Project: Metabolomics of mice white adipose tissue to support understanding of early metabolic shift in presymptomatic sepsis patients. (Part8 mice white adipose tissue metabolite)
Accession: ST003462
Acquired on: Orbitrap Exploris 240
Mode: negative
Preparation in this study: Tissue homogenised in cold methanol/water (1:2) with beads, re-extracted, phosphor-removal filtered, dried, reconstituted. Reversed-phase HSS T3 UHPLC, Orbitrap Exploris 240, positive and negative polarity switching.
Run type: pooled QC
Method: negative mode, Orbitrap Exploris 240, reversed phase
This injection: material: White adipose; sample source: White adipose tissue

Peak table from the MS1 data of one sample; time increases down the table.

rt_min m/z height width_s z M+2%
3.69 100.934 1.8e5 5 - -
3.69 153.912 1.6e5 110 - -
3.69 265.890 8.7e4 90 - -
3.69 119.908 4.6e4 4 - -
3.69 215.905 3.6e4 3 - -
3.69 216.871 3.6e4 22 - -
3.72 484.790 4.1e4 58 - -
3.78 312.952 4.3e4 5 - -
3.78 244.130 4.1e4 5 - -
3.78 266.917 3.4e4 5 - -
3.79 264.919 5.2e4 5 - -
3.79 311.943 4.4e4 5 - -
3.79 281.014 3.8e4 5 - -
3.79 430.887 3.4e4 5 - -
3.81 275.919 7.8e4 91 - -
3.81 166.013 4.0e4 6 - -
3.82 123.902 1.8e5 8 - -
3.82 303.913 7.8e4 91 - -
3.82 151.897 4.1e4 92 - -
3.84 275.010 1.1e5 4 - -
3.84 276.018 5.4e4 4 - -
3.86 102.933 7.6e4 7 - -
3.86 346.056 3.9e4 5 - -
3.89 252.916 8.2e4 91 - -
3.98 212.882 3.5e4 6 - -
3.99 102.934 8.1e4 14 - -
3.99 98.907 4.9e4 16 - -
4.00 353.060 2.0e5 6 1 -
4.00 399.065 1.3e5 6 - -
4.00 267.012 7.0e4 6 - -
4.00 339.838 6.3e4 9 - -
4.00 548.939 3.8e4 8 - -
4.00 157.931 3.7e4 9 - -
4.00 434.011 3.2e4 6 - -
4.02 231.054 1.5e5 5 - -
4.02 606.944 1.4e5 6 1 9
4.02 283.077 1.4e5 6 - -
4.02 128.878 1.2e5 8 - -
4.02 265.015 1.2e5 6 - -
4.02 302.063 7.1e4 6 - -
4.02 343.031 7.0e4 6 - -
4.02 403.008 7.0e4 7 - -
4.02 302.989 4.9e4 6 - -
4.02 213.918 4.9e4 8 - -
4.02 543.158 4.2e4 5 - -
4.02 398.006 4.1e4 5 - -
4.02 484.189 4.0e4 5 - -
4.02 443.220 3.7e4 3 - -
4.02 577.941 3.4e4 6 - -
4.02 273.049 3.2e4 5 - -
4.02 589.942 3.2e4 5 - -
4.03 126.881 1.9e5 9 - -
4.03 294.088 1.6e5 5 1 -
4.03 520.376 1.5e5 3 - -
4.03 277.041 1.5e5 6 - -
4.03 448.212 1.4e5 5 1 -
4.03 378.229 1.4e5 4 - -
4.03 475.377 1.1e5 3 1 -
4.03 432.011 9.0e4 6 - -
4.03 349.868 9.0e4 10 1 -
4.03 266.023 8.4e4 4 - -
4.03 424.235 7.3e4 4 - -
4.03 702.096 7.2e4 5 - -
4.03 416.201 6.6e4 3 - -
4.03 103.920 6.6e4 38 - -
4.03 397.277 6.4e4 4 - -
4.03 189.040 5.9e4 5 - -
4.03 589.369 5.9e4 3 - -
4.03 344.039 5.5e4 5 - -
4.03 87.925 5.5e4 23 - -
4.03 397.215 5.1e4 3 - -
4.03 474.370 5.1e4 3 - -
4.03 268.020 5.0e4 3 - -
4.03 527.163 4.9e4 3 - -
4.03 327.084 4.7e4 5 - -
4.03 233.051 4.6e4 5 - -
4.03 299.058 4.5e4 4 - -
4.03 140.150 4.5e4 6 - -
4.03 383.232 4.3e4 4 - -
4.03 284.085 4.2e4 3 - -
4.03 303.071 4.0e4 4 - -
4.03 442.017 3.9e4 5 - -
4.03 89.941 3.8e4 5 - -
4.03 335.055 3.7e4 3 - -
4.03 638.310 3.7e4 3 - -
4.03 443.004 3.5e4 6 - -
4.03 242.091 3.5e4 3 - -
4.03 258.085 3.3e4 4 - -
4.04 335.228 8.7e4 3 - -
4.04 424.217 7.0e4 4 - -
4.04 240.076 6.9e4 5 - -
4.04 369.189 5.8e4 4 - -
4.04 326.206 4.9e4 4 - -
4.04 230.047 4.9e4 5 - -
4.04 330.072 3.9e4 6 - -
4.04 377.223 3.8e4 3 - -
4.04 393.202 3.7e4 5 - -
4.04 185.947 3.4e4 8 - -
4.05 378.212 9.7e4 3 - -
4.05 493.211 9.5e4 4 - -
4.05 164.836 8.1e4 9 - -
4.05 298.050 7.0e4 6 - -
4.05 274.038 6.8e4 6 - -
4.05 447.206 5.6e4 4 - -
4.05 153.900 5.4e4 11 - -
4.05 300.992 4.7e4 6 - -
4.05 229.937 4.7e4 7 - -
4.06 166.051 6.8e4 16 - -
4.06 283.060 4.2e4 4 - -
4.06 352.053 3.2e4 6 - -
4.07 123.902 1.5e5 4 - -
4.07 117.936 3.9e4 107 - -
4.08 170.833 5.7e4 14 - -
4.08 168.836 4.1e4 14 - -
4.10 141.912 5.8e4 22 - -
4.12 161.850 1.6e5 12 - -
4.12 153.912 1.6e5 14 - -
4.12 209.834 1.4e5 13 - -
4.12 129.867 1.3e5 20 - -
4.12 265.890 8.9e4 11 - -
4.12 145.881 5.4e4 11 - -
4.12 165.844 4.9e4 13 - -
4.12 210.879 4.5e4 9 - -
4.12 309.856 4.4e4 26 - -
4.12 500.785 4.0e4 12 - -
4.12 104.929 3.4e4 22 - -
4.12 159.860 3.3e4 11 - -
4.13 163.847 1.9e5 12 - -
4.13 219.863 1.7e5 13 - -
4.13 187.873 1.7e5 9 - -
4.13 133.907 1.2e5 18 - -
4.13 238.875 1.1e5 21 - -
4.13 189.871 1.1e5 12 - -
4.13 213.873 1.1e5 13 - -
4.13 173.926 9.5e4 9 - -
4.13 123.878 8.5e4 13 - -
4.13 143.884 7.9e4 10 - -
4.13 85.947 6.2e4 7 - -
4.13 220.909 5.7e4 21 - -
4.13 171.879 4.8e4 12 - -
4.13 119.907 4.4e4 4 - -
4.13 157.863 4.4e4 7 - -
4.13 285.853 4.1e4 4 - -
4.13 230.843 3.5e4 12 - -
4.13 295.882 3.3e4 20 - -
4.15 169.907 6.2e4 20 - -
4.16 199.899 1.9e5 21 - -
4.16 223.902 1.5e5 21 - -
4.16 179.936 1.4e5 132 - -
4.16 275.919 7.7e4 20 - -
4.16 242.887 6.6e4 14 - -
4.16 155.910 5.5e4 17 - -
4.16 195.907 4.0e4 14 - -
4.16 455.758 3.4e4 13 - -
4.18 276.018 1.4e5 6 - -
4.18 360.099 1.1e5 4 - -
4.18 389.003 8.6e4 4 - -
4.18 148.879 8.1e4 21 - -
4.18 159.894 5.6e4 20 - -
4.18 284.026 4.8e4 4 - -
4.18 106.944 3.3e4 41 - -
4.18 151.897 3.3e4 14 - -
4.18 583.874 3.2e4 5 - -
4.20 233.931 2.1e5 21 - -
4.20 101.941 2.0e5 110 - -
4.20 123.902 2.0e5 18 - -
4.20 348.859 1.9e5 204 - -
4.20 342.997 1.6e5 4 - -
4.20 143.935 1.6e5 65 - -
4.20 264.981 1.5e5 4 - -
4.20 511.793 1.4e5 28 1 8
4.20 596.882 9.7e4 4 1 -
4.20 91.912 9.5e4 21 - -
4.20 252.916 9.5e4 21 - -
4.20 433.948 8.8e4 4 1 -
4.20 231.020 8.2e4 4 - -
4.20 158.908 7.9e4 9 - -
4.20 321.015 7.6e4 4 - -
4.20 213.918 6.7e4 4 - -
4.20 125.899 6.1e4 133 - -
4.20 122.894 5.9e4 15 - -
4.20 136.902 5.6e4 16 - -
4.20 156.895 4.8e4 16 - -
4.20 203.889 4.4e4 9 - -
4.20 406.104 4.4e4 4 - -
4.20 254.952 4.3e4 5 - -
4.20 332.969 4.2e4 5 - -
4.20 287.987 4.1e4 5 - -
4.20 266.978 4.0e4 4 - -
4.20 273.014 3.9e4 4 - -
4.20 315.864 3.8e4 13 - -
4.20 474.092 3.6e4 3 - -
4.20 220.991 3.5e4 4 - -
4.20 88.933 3.3e4 9 - -
4.21 304.869 1.9e5 198 - -
4.21 303.913 9.5e4 19 - -
4.21 162.893 6.8e4 23 - -
4.21 146.931 5.1e4 39 - -
4.21 392.945 4.7e4 6 - -
4.21 265.989 4.1e4 4 - -
